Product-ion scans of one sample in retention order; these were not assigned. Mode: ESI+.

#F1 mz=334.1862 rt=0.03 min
very strong (>70%): m/z 317.1895
strong (30-70%): m/z 171.0831	316.2890
medium (10-30%): m/z 97.0960	99.1188	109.0887	113.1355	115.0963	123.1054	157.0382	167.1454	169.1247	215.1289	299.1302
weak (<10%): m/z 131.0926	141.0826	155.1682	204.2130	222.2177	241.1263	243.2064	257.2129	274.2036	289.1950	291.2725	292.2905	306.3597	315.3752

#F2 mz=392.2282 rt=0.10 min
very strong (>70%): m/z 375.1679
strong (30-70%): m/z 357.1294	374.2818
medium (10-30%): m/z 99.0396	113.0645	115.0609	149.1247	157.0718	329.1560	341.1072	356.3367
weak (<10%): m/z 97.1353	109.0595	111.1160	123.1524	125.1670	127.0509	131.1699	137.1279	139.0591	141.0376	169.1891	171.0675	187.1241	227.1085	262.2721	280.1425	315.2643

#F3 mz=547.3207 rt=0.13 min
very strong (>70%): m/z 529.3942	530.2793
strong (30-70%): m/z 417.1992	503.2740	512.4060	528.7054
medium (10-30%): m/z 285.1442	303.3191	343.1731	373.3883	427.3373	449.1467	459.1904	470.1760	471.3248	473.3421	485.3278	487.2975	489.1556	501.4174	511.4528
weak (<10%): m/z 287.1711	361.2079	363.1677	375.3296	433.2306	447.3035	536.4733

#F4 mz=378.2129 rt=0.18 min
very strong (>70%): m/z 361.2718
strong (30-70%): m/z 97.0808	99.1195	114.9641	141.1183	157.0267	360.3323
medium (10-30%): m/z 101.1051	113.0987	123.1209	155.1998	171.1906	231.1963	248.1562	318.2827	343.3011	359.6846
weak (<10%): m/z 109.0518	125.0863	127.0859	132.1111	137.1111	142.1254	151.1204	165.1293	169.1600	181.1295	217.1350

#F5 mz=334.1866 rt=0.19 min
very strong (>70%): m/z 317.1660
strong (30-70%): m/z 97.0908	115.1094	171.1530	316.2668
medium (10-30%): m/z 99.1089	101.0453	109.0870	111.1260	113.0715	149.1219	157.0690	167.1059	169.0714	215.1275	274.3266	299.2726
weak (<10%): m/z 123.1204	129.0452	139.0317	143.1019	185.2155	187.1090	204.0894	243.2097	256.9890	271.1735	288.1389

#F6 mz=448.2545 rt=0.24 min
very strong (>70%): m/z 431.1703
medium (10-30%): m/z 99.0284	112.9719	115.0325	141.0429	156.9928	169.1790	318.1734	371.0295	413.1850	430.3273
weak (<10%): m/z 97.0917	101.1253	109.1273	110.9739	123.0484	125.0996	139.1259	151.1833	153.0454	155.0985	187.1088	204.1588	229.1702	373.1420	381.3112	385.1433	397.2142

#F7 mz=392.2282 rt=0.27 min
very strong (>70%): m/z 375.1870
strong (30-70%): m/z 374.2910	392.2253
medium (10-30%): m/z 97.0741	99.1074	113.1107	115.0310	157.1680	262.1922	332.2642	341.2747	357.1646
weak (<10%): m/z 101.1157	109.0885	111.0898	123.0778	125.0626	127.1317	141.0252	149.0901	167.1443	169.1320	279.3163	280.2561	329.1828	348.2073	356.2661	373.6735

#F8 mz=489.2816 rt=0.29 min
very strong (>70%): m/z 471.3284	472.2704	480.8369
medium (10-30%): m/z 326.8613	359.2176	369.2966	391.1484	401.1451	412.3812	429.1828	431.1791	454.4364
weak (<10%): m/z 227.1149	245.2060	255.1800	283.2303	300.8308	303.0592	307.2258	319.2708	329.2007	335.3181	389.3341	399.1686	415.4558	443.4222	470.4085	478.3637

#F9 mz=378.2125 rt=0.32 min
very strong (>70%): m/z 378.2137
strong (30-70%): m/z 157.1379	360.3604	361.2535
medium (10-30%): m/z 97.0475	101.1213	111.1146	113.0734	115.0738	123.0716	131.0540	141.0260	248.1033	327.2367
weak (<10%): m/z 85.0731	125.0687	129.1208	142.0626	159.1204	169.0422	183.1512	192.7906	195.0633	243.1121	332.1825	336.2716	342.1530	343.2025

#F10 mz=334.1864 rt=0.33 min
very strong (>70%): m/z 317.1357
strong (30-70%): m/z 316.2126
medium (10-30%): m/z 97.0204	99.1108	101.0263	109.1183	111.0458	113.1066	115.0895	149.0892	155.1696	157.1047	167.0404	169.0784	171.1063	215.1921	299.1890
weak (<10%): m/z 125.0526	131.0761	139.1106	141.1641	183.1665	187.1546	203.0022	257.2569	259.0938	274.1100	306.0635

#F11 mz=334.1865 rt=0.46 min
very strong (>70%): m/z 317.1360
strong (30-70%): m/z 97.0424	169.1490	316.1561
medium (10-30%): m/z 101.0337	113.1251	115.1042	123.0546	149.1229	157.1371	167.1479	171.0604	215.1429	299.2568
weak (<10%): m/z 121.1192	141.1578	155.1628	187.0316	204.1324	229.0659	243.1983	247.1596	257.3074	271.2834	274.3351	283.1297	289.2078	306.3340

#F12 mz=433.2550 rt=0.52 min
very strong (>70%): m/z 416.2890
strong (30-70%): m/z 415.2383
medium (10-30%): m/z 373.1972	398.2163
weak (<10%): m/z 99.0876	113.1199	123.1166	127.0033	139.0350	141.1590	157.0584	243.1530	313.2409	319.2094	320.9376	323.1041	329.2291	331.3066	333.2225	335.0697	345.2748	356.2483	371.3052	387.2639	388.2174	389.3082	391.3455	397.1974

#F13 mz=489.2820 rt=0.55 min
very strong (>70%): m/z 471.2342	480.8402
strong (30-70%): m/z 472.2516
medium (10-30%): m/z 359.2056	401.2941	429.1183	431.2472	454.2775
weak (<10%): m/z 123.0428	195.1220	253.1324	255.1712	273.1878	317.2537	335.2589	341.0901	357.2278	369.1770	371.2578	385.1833	391.0436	398.9318	412.2741	415.1009	417.3849	445.3057	453.2825	477.9767

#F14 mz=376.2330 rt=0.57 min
very strong (>70%): m/z 359.1783
strong (30-70%): m/z 99.1309	157.0526	341.1347
medium (10-30%): m/z 96.9977	358.2735
weak (<10%): m/z 111.1149	113.0180	115.1112	123.1538	125.0270	137.1141	139.1478	141.1412	153.1624	155.1898	169.1692	171.1612	183.1739	185.1881	215.1651	227.1208	299.1349	313.1640	316.2500	325.1292	331.1965	357.3040

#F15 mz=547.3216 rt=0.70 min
very strong (>70%): m/z 529.4506	530.3787
strong (30-70%): m/z 417.2434	512.3646	528.6817
medium (10-30%): m/z 123.1410	269.1607	303.1933	345.1663	353.2780	361.2348	373.1962	403.0534	415.3890	427.1947	449.0378	459.1971	470.2535	471.2801	473.2540	485.2712	487.2186	489.2403	501.3318	503.2542	511.5710
weak (<10%): m/z 333.3028	447.2977

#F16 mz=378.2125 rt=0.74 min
very strong (>70%): m/z 361.1761
strong (30-70%): m/z 97.0521	98.9649	115.0582	123.0703	141.0985	157.0104	248.1057	343.1847	360.3148
medium (10-30%): m/z 95.0392	139.1386	142.1583	155.1551	159.1954	203.2165	231.2432	311.2341	318.2290	327.3006	369.8542
weak (<10%): m/z 127.1356	136.9353	143.0590	151.1639	187.2081	257.0297	342.3218

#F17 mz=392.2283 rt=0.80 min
very strong (>70%): m/z 375.1914
strong (30-70%): m/z 357.2080	374.2807
medium (10-30%): m/z 97.1325	99.0207	113.0368	115.0866	157.1654
weak (<10%): m/z 101.0432	111.0832	123.0818	125.1205	127.0186	149.0697	169.1910	171.1291	185.1956	262.1674	279.3493	280.3097	315.0719	317.1858	325.2148	329.2843	341.2818	346.2871	356.2799	384.2520

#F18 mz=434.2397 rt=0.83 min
very strong (>70%): m/z 417.2205
medium (10-30%): m/z 123.1040	157.0734	357.1755	399.2374	416.3344
weak (<10%): m/z 97.1264	100.9761	109.0363	113.0307	115.1121	125.1407	139.1403	141.1504	153.1395	155.1707	169.1203	171.0421	204.1328	215.1421	229.1616	287.0569	304.2217	371.1729	374.2736	383.1328	389.2640	415.3879

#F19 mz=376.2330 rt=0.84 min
very strong (>70%): m/z 359.2038
strong (30-70%): m/z 99.0144	157.0684	341.2518
medium (10-30%): m/z 358.4311
weak (<10%): m/z 101.0490	109.0970	111.0471	113.0377	115.1346	123.1124	125.1104	127.0826	139.1656	141.1786	153.1592	169.1374	171.1450	185.1759	246.1760	271.1749	299.0369	301.1595	313.1900	316.2086	325.2264	331.2890	340.3361

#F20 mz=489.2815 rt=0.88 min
very strong (>70%): m/z 472.2280	480.7522
strong (30-70%): m/z 454.2103	471.2765
medium (10-30%): m/z 390.9593	401.2334	429.2967	431.2169	477.9675
weak (<10%): m/z 123.0646	283.1012	299.2625	300.9557	329.1580	341.1717	345.2403	357.3279	359.1566	369.2246	385.2964	399.0683	412.2033	415.2892	443.4288	445.1991	459.1673	470.6693	481.4435

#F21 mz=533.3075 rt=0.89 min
very strong (>70%): m/z 524.8182	533.3017
strong (30-70%): m/z 515.2136	516.2918
medium (10-30%): m/z 403.3187	435.1284	445.2508	473.2597	475.1470	498.3617	525.4936
weak (<10%): m/z 255.2071	285.0757	329.2007	343.2635	345.1960	359.2388	360.1746	361.3919	385.2797	401.1927	413.2981	456.3350	457.2808	458.7569	489.2615	497.1392	522.0410

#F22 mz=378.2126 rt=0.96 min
very strong (>70%): m/z 361.1886
strong (30-70%): m/z 99.0625	115.1101	157.1471	343.3708	360.2945
medium (10-30%): m/z 97.1158	101.1242	109.1427	111.0526	123.1342	137.1136	139.1485	141.0590	159.1404	248.2488	318.2100
weak (<10%): m/z 125.1492	142.1761	153.1530	171.1963	183.1542	203.2547	290.3589	311.2914	315.2045	327.3547	342.3784

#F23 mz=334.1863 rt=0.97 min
very strong (>70%): m/z 317.2550
strong (30-70%): m/z 316.2567
medium (10-30%): m/z 101.0702	109.1086	113.0545	115.1413	123.1227	157.1616	167.0022	169.0886	171.1497	215.1612	274.2141	299.0226
weak (<10%): m/z 111.1027	131.0718	139.1359	141.0515	149.1319	153.1673	155.1623	161.1882	183.1247	187.0838	204.2297	245.2125	276.1278	289.1373

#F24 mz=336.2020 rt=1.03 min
very strong (>70%): m/z 318.2548
strong (30-70%): m/z 319.2413
medium (10-30%): m/z 115.1342	123.1105	276.2530	278.2331	301.2566
weak (<10%): m/z 99.1381	101.1370	111.1469	124.0393	131.0980	137.0943	141.1875	157.0941	159.0800	164.2125	173.1180	189.2122	222.2332	224.1667	236.2191	258.1582	260.2018	277.3233	284.9511	290.2585	294.2137

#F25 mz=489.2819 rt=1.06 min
very strong (>70%): m/z 471.2570	472.2937	480.8534
medium (10-30%): m/z 315.2444	359.2726	401.1864	429.3097	431.2905	445.3252	453.2793	454.2852
weak (<10%): m/z 209.1046	223.1811	255.0765	283.2593	327.1605	335.0271	365.3931	369.2640	375.3022	391.1656	412.2935	427.3208	443.2195	444.4803	457.2997	478.1930	483.5518

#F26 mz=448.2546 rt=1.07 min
very strong (>70%): m/z 431.1983
strong (30-70%): m/z 413.0777
medium (10-30%): m/z 99.0436	113.1073	115.0138	123.1376	157.0222	168.9970	318.2238	371.1830	430.3742
weak (<10%): m/z 97.0933	101.0449	109.1031	111.0468	125.1057	131.1257	141.0944	167.0811	171.0378	204.1335	227.1300	301.0802	381.3162	397.2754	403.3272	429.5258	432.1634

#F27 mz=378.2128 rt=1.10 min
very strong (>70%): m/z 361.1888	378.2128
strong (30-70%): m/z 97.0585	99.0477	115.1308	157.0987	360.1058
medium (10-30%): m/z 95.0776	101.0185	111.0539	113.0889	123.0226	137.1447	141.1520	248.1831	318.0807	343.2935
weak (<10%): m/z 83.0249	117.0805	125.1601	142.1462	143.1189	149.1017	155.1603	159.1800	165.0482	169.1630	332.3468

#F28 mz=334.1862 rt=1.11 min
very strong (>70%): m/z 317.2199
strong (30-70%): m/z 316.3123
medium (10-30%): m/z 99.0944	101.0756	113.1025	115.0670	149.0904	157.1353	169.1658	171.0370	215.1566	257.1251	299.2147
weak (<10%): m/z 111.1380	123.0406	125.0416	131.0764	141.1068	151.1082	153.1722	155.0923	167.1104	183.1308	204.1748	267.2101	271.0923	274.1731	276.1954

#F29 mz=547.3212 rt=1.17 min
very strong (>70%): m/z 529.5585
strong (30-70%): m/z 417.2852	487.2300	528.7186	530.4099
medium (10-30%): m/z 357.1056	415.2599	449.1321	459.3372	489.1331	503.1061	511.5411	512.2983	538.6150
weak (<10%): m/z 229.2383	303.2156	343.1945	359.3063	362.2361	387.2931	389.1943	433.2710	471.4849	473.3737	475.1735	484.3712	501.4245	532.1233

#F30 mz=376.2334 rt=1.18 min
very strong (>70%): m/z 359.2088
strong (30-70%): m/z 99.0602	157.0549	341.1460
medium (10-30%): m/z 97.1108	358.3941
weak (<10%): m/z 101.1216	109.0325	111.1447	113.0258	115.1391	123.0743	125.0756	137.0466	141.0917	155.0542	169.0820	171.1499	181.2183	183.2331	215.0622	246.2175	299.1778	301.1412	313.1702	316.2478	331.1891	357.4397

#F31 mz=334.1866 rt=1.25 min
very strong (>70%): m/z 317.1705	334.1900
strong (30-70%): m/z 101.0415	169.1071	316.1642
medium (10-30%): m/z 97.0336	99.0983	109.0936	113.0577	115.1384	141.1590	149.1724	157.1609	167.1027	171.0940	215.2333	257.1346	299.2350
weak (<10%): m/z 111.0330	127.1299	131.1492	139.1528	153.1050	155.1920	159.1454	187.1363	274.2206	306.3083

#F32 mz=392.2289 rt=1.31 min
very strong (>70%): m/z 375.1971
strong (30-70%): m/z 357.1454	374.1334
medium (10-30%): m/z 97.0237	99.0603	110.9709	113.0996	115.1256	157.0674	341.2643
weak (<10%): m/z 101.1140	123.1027	125.1288	127.0411	131.1033	141.0927	148.9987	167.1638	169.1676	171.0856	262.2465	279.2343	280.1230	315.1284	329.2714	332.3402	347.2904	384.3036

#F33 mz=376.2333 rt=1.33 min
very strong (>70%): m/z 359.2097
strong (30-70%): m/z 99.0367	157.0510	341.2469
medium (10-30%): m/z 97.1098	358.3708	376.2328
weak (<10%): m/z 101.1109	111.0755	113.1311	125.1394	127.1460	141.1337	159.1676	169.1532	171.1113	181.1723	185.0538	215.1093	241.1961	299.2873	301.1787	313.2681	316.2592	317.2681	333.2160	340.2570	357.3116

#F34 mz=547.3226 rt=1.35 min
very strong (>70%): m/z 529.4213	530.2626
strong (30-70%): m/z 417.2911	487.2352	512.3701	528.7112
medium (10-30%): m/z 303.2698	341.3205	343.2661	355.2105	357.2993	427.1382	449.0526	457.0670	459.2162	470.4099	471.2940	472.4469	473.3756	489.3498	501.4214	503.2244	511.4870	532.3685
weak (<10%): m/z 309.1548	327.2213	419.3620	483.6923

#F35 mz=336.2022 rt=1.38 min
very strong (>70%): m/z 318.2426	319.1373
medium (10-30%): m/z 99.0843	115.0824	123.1494	137.1381	276.2449	278.3039	285.1986	292.1989	300.3661	301.2774
weak (<10%): m/z 113.0898	131.1368	157.0144	159.1305	165.1804	169.1971	206.2486	218.2099	222.2484	248.1858	272.0778	273.1483	277.1781	290.3116	291.1348	293.2377

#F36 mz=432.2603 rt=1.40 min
very strong (>70%): m/z 416.1996
strong (30-70%): m/z 415.2181
medium (10-30%): m/z 345.1242	373.1265	397.0995	398.1886
weak (<10%): m/z 97.1219	113.1067	123.1539	127.0780	211.0762	265.0789	295.1900	302.2489	317.2828	318.9721	321.0319	322.9088	329.0832	333.2114	335.1420	356.2784	359.2417	371.3838	374.0417	382.2342	387.3151	389.2180

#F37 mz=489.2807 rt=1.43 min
very strong (>70%): m/z 480.8649	489.2785
strong (30-70%): m/z 471.1415	472.2263
medium (10-30%): m/z 359.2316	401.2369	429.3564	454.0934
weak (<10%): m/z 123.1045	180.1454	211.2536	283.2862	299.2410	301.3319	341.2345	349.1103	357.1189	373.0641	375.1362	377.1266	385.2237	387.2361	391.1025	415.3170	431.3060	443.2146	445.2143	457.3951

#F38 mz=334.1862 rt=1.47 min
very strong (>70%): m/z 317.1955
strong (30-70%): m/z 101.1203	169.1752	215.2356	316.2594
medium (10-30%): m/z 97.1089	99.0971	113.1103	115.1275	125.1272	149.0168	157.0706	171.0796	204.2220	299.2371
weak (<10%): m/z 111.1308	123.1533	139.1401	141.1830	155.1239	173.1498	185.1227	199.2301	243.1287	246.2838	271.1479	276.1656	298.3371

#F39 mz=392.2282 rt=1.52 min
very strong (>70%): m/z 375.1915
strong (30-70%): m/z 357.1678	374.4044
medium (10-30%): m/z 97.0450	99.0624	113.0770	115.0742	125.1023	157.0433	262.2141
weak (<10%): m/z 101.1131	109.0905	111.0563	123.1071	127.0366	131.0303	141.1274	149.1145	169.1312	171.1569	280.1617	304.2039	329.2311	332.2481	333.2453	341.1017	348.2327	356.1327

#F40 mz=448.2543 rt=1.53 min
very strong (>70%): m/z 431.2063
strong (30-70%): m/z 318.1009	448.2496
medium (10-30%): m/z 97.0779	99.0488	113.0562	115.0602	157.0692	169.1511	413.1926	430.2293
weak (<10%): m/z 109.1133	111.1003	123.0689	125.0797	139.1016	141.0490	155.0813	186.9793	204.1261	243.0549	371.2812	381.3282	388.3287	397.2844	403.3331	412.3917	429.1779

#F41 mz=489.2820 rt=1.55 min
very strong (>70%): m/z 471.2449	480.8399
strong (30-70%): m/z 472.2340
medium (10-30%): m/z 359.2844	391.0972	429.4040	431.2156	454.2944
weak (<10%): m/z 123.0941	183.0958	211.1477	237.0268	255.2305	269.1315	295.8765	299.1111	333.2231	369.2077	375.2802	377.2810	385.2155	401.2971	412.1679	413.3991	427.3244	428.7654	443.4534	453.3146

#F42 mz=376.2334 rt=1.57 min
very strong (>70%): m/z 359.1928
strong (30-70%): m/z 99.0268	157.0596	341.1729
weak (<10%): m/z 95.1121	97.0728	109.0326	111.1246	113.1013	115.1006	123.1022	139.0726	141.0161	142.1888	153.0479	155.1558	169.0381	171.1230	181.0624	183.1965	211.1811	215.0933	246.2058	257.1518	299.0540	313.2473	331.3061	340.2915

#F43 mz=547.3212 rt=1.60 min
very strong (>70%): m/z 529.5574
strong (30-70%): m/z 417.2545	512.3083	528.7144	530.3635
medium (10-30%): m/z 244.8900	443.2507	449.1369	459.2071	470.3784	471.4340	487.2540	489.3621	503.3731	511.4361	536.4185
weak (<10%): m/z 123.1465	259.1369	273.2000	301.1967	305.3529	343.1801	355.2594	363.1436	415.3458	433.2658	447.2946	453.3651

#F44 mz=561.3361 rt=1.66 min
very strong (>70%): m/z 543.3162	544.2615
strong (30-70%): m/z 431.2075	501.1228	526.3143
medium (10-30%): m/z 245.2058	289.2274	358.9403	361.2384	371.2383	375.2264	413.3670	415.3514	447.2561	460.4496	463.2269	473.3303	485.2888	503.2561	515.3663	525.2365	542.3195
weak (<10%): m/z 373.3506	387.3486	429.2228	441.3013	517.4272	552.9518

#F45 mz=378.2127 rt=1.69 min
very strong (>70%): m/z 360.1616	361.1696
strong (30-70%): m/z 97.0923	99.0650	101.0912	115.1532	157.0595
medium (10-30%): m/z 113.0866	125.0908	141.1052	155.1734	248.2065	256.9219	318.2628	327.1754	342.2714	343.2373
weak (<10%): m/z 109.0862	142.1205	159.0298	195.2188	227.1397	231.1163	301.2891	324.1394	325.2276	332.1987	333.2164

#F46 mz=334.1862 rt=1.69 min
very strong (>70%): m/z 317.2231
strong (30-70%): m/z 101.1315	316.2483
medium (10-30%): m/z 97.1242	99.1057	109.1296	113.0314	115.1559	123.0248	141.1366	143.1140	149.1522	157.1015	167.2114	169.1714	243.0786
weak (<10%): m/z 137.1447	153.1197	155.1882	183.1906	187.1078	201.1901	204.0672	215.2272	241.1617	271.2591	288.2095	299.2179

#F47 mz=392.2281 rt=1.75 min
very strong (>70%): m/z 375.1843
strong (30-70%): m/z 357.2300	374.3332
medium (10-30%): m/z 97.0971	99.0497	111.0738	113.0918	127.1458	141.1165	149.1178	157.1906	329.1352	332.2346	341.2611	356.2409
weak (<10%): m/z 109.1114	115.1315	124.9861	131.1044	153.0599	169.1815	171.1956	262.2006	279.2517	280.2787	301.1131	325.2085	333.1639

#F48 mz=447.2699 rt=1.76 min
very strong (>70%): m/z 431.1883
strong (30-70%): m/z 318.1936	413.1855
medium (10-30%): m/z 97.0532	99.1002	109.1038	115.1042	123.0994	141.0580	157.0667	169.1571	371.2854	430.3647
weak (<10%): m/z 101.0698	111.0143	125.0065	137.0994	139.0099	187.1227	204.2079	226.9152	229.1707	301.1958	373.2367	374.2722	385.2986	395.1710	397.3039

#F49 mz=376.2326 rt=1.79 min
very strong (>70%): m/z 359.1775
strong (30-70%): m/z 99.0231	157.0697	341.0952
medium (10-30%): m/z 97.1304	376.2314
weak (<10%): m/z 101.1108	109.0448	111.1338	113.0459	115.0147	123.0945	125.0766	127.1698	141.1292	155.1517	165.1402	169.0746	171.1162	181.1069	271.0601	299.1172	301.1321	313.2544	316.2057	323.2536	331.2560	357.7364

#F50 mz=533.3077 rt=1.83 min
very strong (>70%): m/z 515.4254	524.8896
strong (30-70%): m/z 473.1382	516.3055
medium (10-30%): m/z 255.2368	345.3297	347.1747	403.3097	435.0745	445.3294	459.4005	475.2406	498.2913	514.7506	521.8723	527.4963
weak (<10%): m/z 237.2323	329.1808	343.3022	360.2717	413.3586	419.2098	433.3137	456.3315	471.4077	474.1063	489.2971	497.5595

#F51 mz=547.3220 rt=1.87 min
very strong (>70%): m/z 529.4276	530.2967
strong (30-70%): m/z 417.2813	487.2077	489.2407	512.2838	528.6494
medium (10-30%): m/z 269.0974	303.2044	341.2162	359.1984	361.3025	401.1911	416.4113	427.2010	447.2681	449.0955	459.2359	470.3640	473.2540	484.1972	501.3820	503.4004	511.2077	538.6007
weak (<10%): m/z 343.1929	345.2131	433.0335

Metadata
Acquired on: LTQ Velos ETD
Method: LC-MS/MS lipidomics positive mode
Run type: pooled QC
Study: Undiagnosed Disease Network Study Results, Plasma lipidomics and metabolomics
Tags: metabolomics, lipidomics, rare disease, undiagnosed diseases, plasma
